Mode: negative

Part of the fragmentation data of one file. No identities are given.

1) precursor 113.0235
{"peaks": {"68.993": 100, "76.965": 10, "79.954": 21, "95.953": 10}}

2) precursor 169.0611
{"peaks": {"41.001": 100, "41.997": 33, "51.020": 67, "58.027": 33, "59.008": 67, "61.985": 100, "73.029": 67, "78.957": 67, "81.033": 33, "83.010": 33, "107.017": 33, "107.026": 33, "125.020": 67, "151.002": 67}}

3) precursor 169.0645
{"peaks": {"41.000": 5, "43.016": 5, "48.972": 5, "51.020": 5, "55.016": 5, "59.010": 5, "61.985": 10, "73.026": 61, "79.951": 15, "96.959": 10, "112.934": 48, "115.050": 10, "141.061": 10, "169.062": 100}}

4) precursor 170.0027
{"peaks": {"41.009": 8, "41.996": 100, "61.986": 24, "69.008": 49, "73.037": 8, "78.970": 8, "96.019": 48, "107.036": 8, "134.045": 16, "134.867": 8}}

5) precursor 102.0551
{"peaks": {"41.996": 50, "61.986": 100}}

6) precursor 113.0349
{"peaks": {"41.995": 80, "68.991": 100, "95.949": 20}}

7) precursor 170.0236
{"peaks": {"65.013": 4, "69.006": 4, "92.023": 4, "96.016": 4, "107.033": 31, "134.042": 100}}

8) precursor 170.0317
{"peaks": {"41.996": 35, "45.989": 17, "48.972": 17, "61.985": 100, "65.994": 52, "73.025": 52, "78.966": 17, "79.955": 35, "80.959": 35, "93.965": 17, "106.060": 17, "112.930": 17, "170.033": 52}}

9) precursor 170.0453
{"peaks": {"41.996": 100, "59.012": 67, "73.025": 33, "128.034": 33}}

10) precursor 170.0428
{"peaks": {"59.009": 100}}

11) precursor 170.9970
{"peaks": {"41.996": 29, "57.032": 4, "58.027": 100, "59.011": 17, "61.985": 9, "73.029": 4, "79.956": 11, "96.956": 47, "114.929": 4, "125.095": 6, "129.099": 4, "141.039": 4}}

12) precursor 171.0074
{"peaks": {"65.012": 7, "66.005": 4, "92.022": 100, "135.030": 64}}
